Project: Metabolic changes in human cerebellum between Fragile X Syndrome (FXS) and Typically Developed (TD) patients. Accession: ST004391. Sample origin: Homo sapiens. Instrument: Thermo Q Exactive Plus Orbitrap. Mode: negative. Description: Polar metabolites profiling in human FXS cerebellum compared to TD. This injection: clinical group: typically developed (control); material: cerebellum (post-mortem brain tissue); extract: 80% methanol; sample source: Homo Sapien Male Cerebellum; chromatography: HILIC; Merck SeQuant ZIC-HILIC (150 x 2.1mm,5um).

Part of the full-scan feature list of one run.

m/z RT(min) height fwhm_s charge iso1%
139.050 11.79 3.9e4 17 - -
134.071 11.79 3.4e4 10 - -
168.049 11.79 3.0e4 105 - -
210.078 11.79 2.9e4 9 - -
116.932 11.81 3.1e4 15 - -
121.028 11.84 2.3e5 6 - -
200.895 11.84 4.7e4 76 - -
168.990 11.84 4.4e4 12 - -
338.989 11.86 2.2e5 12 1 9
100.984 11.88 1.7e5 17 - -
360.971 11.88 3.3e4 10 - -
190.073 11.91 3.6e4 6 - -
91.021 11.93 2.3e5 9 - -
206.046 11.93 3.0e4 97 - -
131.035 11.98 8.0e4 10 - -
217.854 11.98 2.9e4 35 - -
134.894 12.01 2.5e5 9 - -
91.021 12.01 2.1e5 6 - -
178.933 12.01 2.8e4 32 - -
340.796 12.03 3.3e4 20 - -
173.008 12.03 3.2e4 10 - -
131.035 12.05 2.0e5 6 - -
129.055 12.05 1.6e5 26 - -
157.051 12.05 1.5e5 6 - -
91.029 12.05 1.4e5 13 - -
120.065 12.05 1.4e5 15 - -
159.067 12.05 1.2e5 10 - -
130.040 12.05 1.2e5 10 - -
107.024 12.05 9.3e4 10 - -
172.062 12.05 9.3e4 7 - -
202.073 12.05 6.8e4 10 - -
160.051 12.05 5.9e4 16 - -
173.046 12.05 5.5e4 7 - -
146.071 12.05 5.5e4 7 - -
144.056 12.05 5.1e4 7 - -
216.089 12.05 5.1e4 16 - -
146.035 12.05 5.0e4 9 - -
119.024 12.05 5.0e4 7 - -
184.062 12.05 4.8e4 7 - -
133.040 12.05 4.5e4 7 - -
